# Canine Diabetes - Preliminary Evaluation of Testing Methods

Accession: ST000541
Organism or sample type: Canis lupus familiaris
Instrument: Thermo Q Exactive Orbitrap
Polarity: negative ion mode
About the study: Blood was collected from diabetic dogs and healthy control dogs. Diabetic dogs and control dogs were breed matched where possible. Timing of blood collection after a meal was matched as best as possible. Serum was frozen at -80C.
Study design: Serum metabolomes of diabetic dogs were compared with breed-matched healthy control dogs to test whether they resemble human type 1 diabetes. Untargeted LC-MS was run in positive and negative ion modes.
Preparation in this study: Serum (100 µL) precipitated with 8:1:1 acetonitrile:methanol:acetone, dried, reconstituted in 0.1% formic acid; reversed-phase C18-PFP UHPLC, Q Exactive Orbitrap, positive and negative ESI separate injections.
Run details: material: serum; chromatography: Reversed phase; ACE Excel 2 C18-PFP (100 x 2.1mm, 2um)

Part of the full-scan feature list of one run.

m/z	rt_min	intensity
328.032	2.48	5.5e4
131.999	2.48	4.8e4
282.010	2.48	4.3e4
197.068	2.48	4.0e4
214.022	2.48	3.7e4
191.020	2.48	3.7e4
462.241	2.48	3.7e4
130.087	2.50	3.4e5
144.030	2.50	2.5e5
174.077	2.50	2.4e5
260.045	2.50	2.3e5
276.017	2.50	2.1e5
132.995	2.50	2.0e5
210.972	2.50	9.5e4
198.075	2.50	8.6e4
274.002	2.50	7.1e4
97.004	2.50	5.7e4
266.945	2.50	5.4e4
385.046	2.50	5.0e4
135.030	2.50	4.7e4
231.895	2.50	3.8e4
160.842	2.51	3.3e5
162.839	2.51	3.2e5
173.020	2.51	1.1e5
129.056	2.51	1.0e5
164.836	2.51	1.0e5
170.871	2.51	5.2e4
377.150	2.51	4.4e4
129.031	2.51	4.3e4
314.880	2.51	3.3e4
129.019	2.52	7.8e4
284.025	2.52	6.4e4
89.076	2.52	6.0e4
146.082	2.52	5.6e4
265.989	2.52	5.5e4
312.881	2.52	3.6e4
173.009	2.54	1.0e5
73.029	2.54	3.6e4
304.035	2.54	3.5e4
117.019	2.55	2.9e5
230.997	2.55	9.6e4
164.058	2.58	9.8e4
301.000	2.58	4.5e4
344.990	2.59	5.8e4
136.932	2.59	4.1e4
88.899	2.62	8.7e4
128.072	2.62	5.2e4
148.924	2.63	2.6e5
150.922	2.63	2.5e5
89.075	2.63	1.1e5
155.083	2.63	4.9e4
141.019	2.68	5.3e4
292.140	2.70	3.4e4
225.017	2.72	7.7e4
214.988	2.72	4.1e4
194.049	2.72	3.7e4
147.066	2.74	8.8e4
197.808	2.74	4.3e4
89.024	2.75	4.4e5
257.819	2.75	4.5e4
222.044	2.76	5.7e4
195.811	2.76	3.8e4
89.010	2.78	1.8e5
188.913	2.79	2.1e5
243.062	2.80	7.8e4
289.068	2.82	5.1e4
333.058	2.82	4.9e4
167.046	2.84	2.3e5
144.923	2.87	5.8e4
137.036	2.90	2.8e5
292.071	2.90	1.3e5
392.095	2.90	1.3e5
375.068	2.90	1.1e5
88.899	2.90	8.2e4
346.089	2.90	6.2e4
210.972	2.90	5.5e4
414.076	2.90	5.5e4
285.073	2.90	5.5e4
318.094	2.90	3.8e4
298.917	2.91	2.6e5
89.075	2.91	1.2e5
206.973	2.94	4.0e4
89.077	2.94	3.4e4
180.900	2.95	4.6e4
255.822	2.97	4.3e4
292.140	2.99	8.3e4
382.135	2.99	3.9e4
89.010	3.01	2.1e5
121.030	3.02	1.4e5
235.022	3.02	9.1e4
279.012	3.02	5.5e4
296.993	3.03	3.6e4
192.070	3.05	1.2e5
233.103	3.05	4.6e4
117.056	3.06	5.9e4
115.040	3.09	2.4e5
89.075	3.09	1.4e5
88.901	3.09	7.1e4
160.918	3.09	4.9e4
147.066	3.10	2.3e5
172.062	3.16	7.8e4
197.032	3.20	5.6e4
92.007	3.22	1.4e5
89.010	3.24	2.3e5
237.091	3.30	4.1e4
192.070	3.34	1.2e5
145.051	3.36	4.6e4
147.066	3.37	1.1e5
88.899	3.37	8.8e4
292.044	3.37	8.2e4
378.012	3.37	4.8e4
383.122	3.39	3.8e5
242.067	3.39	2.4e5
132.995	3.39	2.4e5
100.988	3.39	2.2e5
310.024	3.39	1.9e5
186.087	3.39	1.8e5
210.972	3.39	1.4e5
238.025	3.39	1.1e5
354.014	3.39	1.0e5
316.042	3.39	8.9e4
266.945	3.39	8.6e4
224.056	3.39	7.3e4
288.950	3.39	7.1e4
325.997	3.39	6.7e4
389.143	3.39	5.9e4
131.999	3.39	5.8e4
198.077	3.39	5.4e4
254.074	3.39	5.1e4
445.093	3.39	5.0e4
196.062	3.39	4.6e4
360.032	3.39	4.0e4
120.002	3.39	3.4e4
119.050	3.39	3.4e4
89.075	3.40	9.9e4
162.982	3.40	8.1e4
144.978	3.40	5.5e4
97.004	3.40	5.5e4
323.981	3.40	5.0e4
212.967	3.40	4.0e4
209.976	3.40	3.4e4
296.058	3.40	3.3e4
121.030	3.41	1.3e5
290.948	3.41	5.1e4
307.059	3.43	5.9e4
317.087	3.44	5.2e4
144.067	3.45	9.8e4
330.923	3.54	4.4e4
263.023	3.56	2.0e5
179.038	3.56	2.0e5
129.019	3.62	1.2e5
88.965	3.64	2.1e5
89.075	3.64	1.0e5
89.076	3.67	7.1e4
145.051	3.69	2.4e5
92.007	3.69	1.5e5
127.040	3.69	3.5e4
302.898	3.71	3.4e4
164.836	3.73	6.1e4
162.059	3.75	2.7e5
230.047	3.75	4.0e4
114.056	3.77	4.5e4
424.920	3.78	6.6e4
152.959	3.78	3.7e4
202.120	3.79	5.5e4
142.051	3.81	1.9e5
219.077	3.82	1.6e5
263.939	3.82	3.8e4
143.035	3.90	7.7e4
88.901	3.96	8.3e4
246.945	3.98	5.7e4
256.974	4.00	8.0e4
89.075	4.01	1.4e5
88.899	4.01	1.4e5
190.991	4.01	3.7e4
79.957	4.02	4.8e4
89.010	4.03	2.2e5
128.981	4.06	1.1e5
406.924	4.06	3.5e4
185.043	4.07	8.6e4
196.921	4.07	8.5e4
247.013	4.07	4.2e4
187.978	4.08	4.1e5
300.963	4.08	1.5e5
88.899	4.08	1.0e5
153.023	4.08	9.9e4
178.958	4.08	8.2e4
318.944	4.08	3.7e4
260.023	4.15	2.4e5
322.898	4.16	1.7e5
352.931	4.18	5.0e4
172.940	4.19	2.4e5
286.104	4.19	5.3e4
184.970	4.19	3.5e4
202.941	4.21	2.3e5
188.093	4.22	8.3e4
142.051	4.31	5.9e4
328.908	4.36	4.3e4
240.911	4.37	9.0e4
128.035	4.37	7.4e4
89.011	4.38	1.9e5
284.918	4.38	7.0e4
240.928	4.39	1.4e5
222.947	4.39	9.1e4
218.946	4.41	4.7e5
88.899	4.41	9.1e4
268.953	4.41	6.0e4
88.965	4.42	2.1e5
286.933	4.42	4.0e4
216.088	4.43	8.0e4
88.901	4.47	9.6e4
100.988	4.49	1.6e5
216.930	4.49	1.5e5
374.913	4.49	5.3e4
418.903	4.51	2.0e5
312.895	4.51	4.3e4
290.934	4.51	3.3e4
308.931	4.53	3.4e4
89.075	4.57	1.3e5
88.899	4.57	8.0e4
88.901	4.60	9.1e4
203.983	4.64	4.0e4
204.980	4.65	1.6e5
188.093	4.66	4.2e4
210.972	4.66	3.6e4
144.103	4.68	4.0e4
382.099	4.69	3.7e5
162.839	4.69	2.6e5
232.974	4.69	2.6e5
160.842	4.69	2.3e5
164.836	4.69	9.4e4
231.978	4.69	6.3e4
197.808	4.69	4.8e4
404.081	4.69	4.1e4
131.035	4.71	3.5e5
255.822	4.71	5.8e4
195.811	4.71	3.3e4
257.819	4.72	5.2e4
89.010	4.73	2.3e5
89.075	4.75	1.1e5
88.966	4.76	2.0e5
299.918	4.76	3.5e4
84.990	4.77	1.7e5
88.899	4.81	1.1e5
340.937	4.81	3.7e4
198.936	4.88	1.5e5
134.994	4.89	2.5e5
117.056	4.90	1.8e5
202.969	4.92	6.1e4
232.028	4.95	1.9e5
89.075	4.96	9.9e4
228.960	4.99	3.9e5
256.955	5.00	5.8e4
262.936	5.03	4.8e5
224.963	5.06	6.1e4
88.901	5.09	5.5e4
230.976	5.12	3.4e4
203.056	5.13	6.2e4
111.973	5.13	4.2e4
530.880	5.14	4.6e4
246.970	5.16	5.7e4
88.965	5.20	2.4e5
150.963	5.23	8.6e4
344.880	5.23	6.4e4
89.075	5.24	1.0e5
180.999	5.24	3.6e4
88.901	5.25	4.7e4
117.056	5.27	6.5e4
312.942	5.29	3.1e5
334.921	5.29	1.3e5
186.965	5.31	1.7e5
100.988	5.33	1.6e5
156.963	5.35	4.1e4
235.082	5.37	4.3e5
153.023	5.43	3.4e5
157.979	5.43	3.5e4
182.046	5.51	3.7e4
88.901	5.56	3.4e4
288.052	5.61	6.7e4
174.041	5.62	4.4e4
310.060	5.62	4.2e4
92.007	5.63	1.5e5
332.042	5.63	4.5e4
145.051	5.66	4.8e4
89.010	5.67	2.1e5
302.066	5.69	3.3e5
356.085	5.69	1.1e5
380.083	5.69	3.7e4
134.047	5.70	2.0e5
266.089	5.70	6.8e4
402.090	5.70	5.5e4
87.045	5.75	3.4e4
185.043	5.77	7.2e4
189.999	5.83	6.1e4
257.819	5.83	4.2e4
255.822	5.83	3.6e4
288.052	5.84	1.1e5
332.042	5.84	6.0e4
194.013	5.84	5.9e4
174.041	5.84	5.7e4
350.023	5.84	3.6e4
130.051	5.84	3.3e4
162.839	5.86	2.4e5
160.842	5.86	2.4e5
84.045	5.86	3.6e4
89.075	5.87	9.5e4
92.025	5.87	9.5e4
210.972	5.87	3.7e4
267.073	5.89	5.8e4
245.114	5.89	5.6e4
264.055	5.91	1.0e5
265.000	5.91	5.4e4
221.010	5.93	4.4e4
164.836	5.94	7.6e4
211.981	5.94	5.4e4
148.025	5.95	1.4e5
127.999	5.95	6.7e4
174.004	5.95	5.4e4
71.050	5.95	3.9e4
185.043	5.97	2.7e5
247.013	5.97	9.5e4
229.033	5.97	9.3e4
115.040	5.97	6.4e4
175.014	5.97	5.4e4
291.003	5.97	3.8e4
233.990	5.97	3.4e4
155.010	5.98	9.0e4
201.015	5.98	7.4e4
316.078	5.99	5.2e4
92.025	6.02	1.3e5
87.045	6.02	3.6e4
230.013	6.05	7.9e4
89.076	6.05	4.8e4
88.901	6.05	4.0e4
304.914	6.06	6.0e4
310.932	6.06	4.2e4
246.073	6.09	2.5e5
282.050	6.09	1.1e5
100.988	6.09	8.4e4
196.073	6.09	4.3e4
131.035	6.10	1.7e5
365.051	6.10	1.3e5
149.009	6.10	7.0e4
403.074	6.10	6.8e4
135.031	6.11	4.8e5
379.051	6.11	4.3e5
397.031	6.11	3.1e5
269.089	6.11	2.7e5
325.032	6.11	1.8e5
368.084	6.11	1.3e5
381.067	6.11	1.2e5
311.063	6.11	9.2e4
403.048	6.11	8.9e4
115.015	6.11	7.2e4
441.021	6.11	7.0e4
413.004	6.11	5.4e4
465.019	6.11	4.8e4
327.029	6.11	4.5e4
230.956	6.11	3.5e4
218.013	6.13	3.8e4
232.974	6.15	6.2e4
92.007	6.17	1.4e5
160.025	6.17	7.4e4
310.932	6.19	3.6e4
246.945	6.19	3.3e4
159.066	6.21	2.1e5
92.025	6.21	2.0e5
181.037	6.21	1.3e5
97.065	6.21	5.1e4
277.086	6.21	4.4e4
79.957	6.22	1.0e5
169.098	6.22	4.8e4
142.087	6.22	4.4e4
350.072	6.23	2.7e5
114.020	6.23	2.6e5
144.030	6.23	9.5e4
307.986	6.23	4.9e4
289.945	6.23	4.3e4
103.003	6.25	4.1e5
170.092	6.25	2.5e5
97.004	6.25	2.1e5
138.031	6.25	2.0e5
112.004	6.25	1.9e5
132.995	6.25	1.8e5
180.067	6.25	1.6e5
316.067	6.25	1.5e5
148.955	6.25	1.5e5
300.047	6.25	1.4e5
102.019	6.25	1.4e5
157.025	6.25	1.3e5
310.002	6.25	1.2e5
171.041	6.25	1.1e5
362.017	6.25	1.0e5
139.015	6.25	1.0e5
226.072	6.25	1.0e5
142.015	6.25	9.7e4
210.972	6.25	9.6e4
115.999	6.25	9.6e4
117.019	6.25	8.4e4
247.029	6.25	7.6e4
